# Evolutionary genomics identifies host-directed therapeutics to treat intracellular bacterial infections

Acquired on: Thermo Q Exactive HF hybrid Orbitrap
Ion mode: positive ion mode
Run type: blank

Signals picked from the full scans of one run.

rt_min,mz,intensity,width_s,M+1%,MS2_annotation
6.55,100.0757,2.1e6,5,-,
6.57,100.0757,2.0e6,2,-,
6.58,118.0651,4.0e6,3,-,
6.58,150.1125,2.4e6,4,7,
6.60,100.0757,2.0e6,4,-,
6.68,100.0757,1.9e6,5,-,
6.78,100.0757,1.8e6,3,-,
6.80,118.0651,3.8e6,3,-,
6.80,128.1307,1.4e6,2,-,
6.81,210.1285,1.1e7,4,13,
6.81,192.0957,2.5e6,4,-,
6.81,100.0757,1.7e6,4,-,
6.83,173.1302,4.3e6,3,-,
6.83,174.1364,6.2e7,3,9,
6.83,128.1310,1.2e7,3,7,
6.83,127.1247,2.0e6,3,-,
6.85,112.8957,1.3e6,2,-,
6.86,74.0965,1.7e6,7,-,
6.86,250.0482,1.2e6,4,9,
6.88,118.0651,3.5e6,4,-,
6.89,112.8957,1.8e6,2,-,
6.90,100.0759,1.5e6,4,-,
6.92,112.8957,2.0e6,3,-,
6.97,132.1019,1.3e6,5,8,
7.00,106.0863,1.5e7,4,4,
7.00,100.0757,1.5e6,3,-,
7.01,88.0757,1.6e6,5,4,
7.03,100.0757,1.5e6,3,-,
7.05,118.0652,3.5e6,9,-,
7.09,100.0757,1.4e6,7,-,
7.10,207.1418,4.3e7,4,10,
7.11,74.0965,1.9e6,14,-,
7.13,132.1019,1.6e6,8,-,C6H14NO2+
7.15,242.1183,8.9e6,4,11,
7.15,118.0862,3.9e7,5,0,
7.15,121.1051,5.0e6,5,4,
7.15,119.0896,2.0e6,5,3,
7.18,225.1170,2.2e7,4,13,
7.18,224.1108,1.6e6,4,-,
7.18,100.0757,1.4e6,5,-,
7.22,62.0602,2.8e6,2,3,
7.25,100.0757,1.3e6,3,-,
7.32,100.0757,1.6e6,12,-,
7.32,187.0576,1.6e6,3,6,
7.32,118.0651,3.1e6,13,-,
7.37,89.0709,1.3e6,2,-,
7.41,64.0159,1.2e6,4,-,
7.42,131.1179,1.5e7,3,0,C6H15N2O+
7.42,88.0757,1.5e6,7,-,C4H10NO+
7.44,106.0863,3.0e6,18,-,C4H12NO2+
7.46,118.0651,2.8e6,4,-,
7.46,122.0812,1.8e6,25,-,
7.46,64.0159,1.5e6,5,-,
7.51,64.0159,1.6e6,3,-,
7.52,118.0652,2.7e6,2,-,
7.55,118.0651,3.0e6,6,-,
7.56,152.1300,2.0e7,4,5,
7.56,150.1175,2.9e6,4,5,
7.56,151.1238,2.6e6,4,-,
7.58,89.0709,1.4e6,5,-,
7.59,241.1120,2.1e6,3,13,
7.59,88.0757,1.5e6,10,-,C4H10NO+
7.59,74.0965,2.0e6,28,-,
7.65,74.0965,2.1e6,5,-,
7.70,126.1365,3.4e6,6,6,
7.71,64.0159,6.4e6,7,3,
7.71,190.0983,3.2e6,10,5,
7.71,90.9767,3.0e6,10,1,
7.71,158.9641,1.7e6,6,-,
7.71,165.1313,2.4e7,9,7,
7.71,226.9514,7.0e6,10,4,
7.71,162.1125,4.1e6,9,8,C7H16NO3+
7.71,362.9262,2.5e6,9,6,
7.71,430.9137,2.2e6,8,7,
7.71,294.9388,1.7e6,9,5,
7.71,498.9011,1.4e6,7,10,
7.76,118.0651,3.0e6,7,-,
7.83,156.0929,1.7e6,4,6,
7.85,100.0757,1.6e6,5,-,
7.90,123.0845,3.1e6,3,14,
7.91,122.0811,7.0e7,5,3,
7.91,104.0706,2.4e6,5,4,C4H10NO2+
7.91,100.0757,1.8e6,5,-,
7.94,106.0863,1.6e6,7,-,
8.00,239.1059,7.6e6,3,8,
8.00,261.0879,3.0e6,3,9,
8.03,93.0736,3.6e6,2,-,
8.03,74.0964,1.5e6,4,-,
8.06,135.0956,9.5e6,3,5,
8.06,100.0757,2.0e6,11,-,
8.07,93.0737,3.5e8,2,0,
8.08,94.0771,1.3e7,4,1,
8.08,92.0676,1.5e6,4,-,
8.08,134.1003,1.2e6,4,-,
8.09,93.0738,3.7e8,3,0,
8.10,118.0651,4.2e6,23,-,
8.13,74.0965,1.5e6,6,-,
8.14,122.0812,1.4e7,11,-,
8.14,106.0863,2.0e6,13,-,C4H12NO2+
8.15,100.0757,2.0e6,4,-,
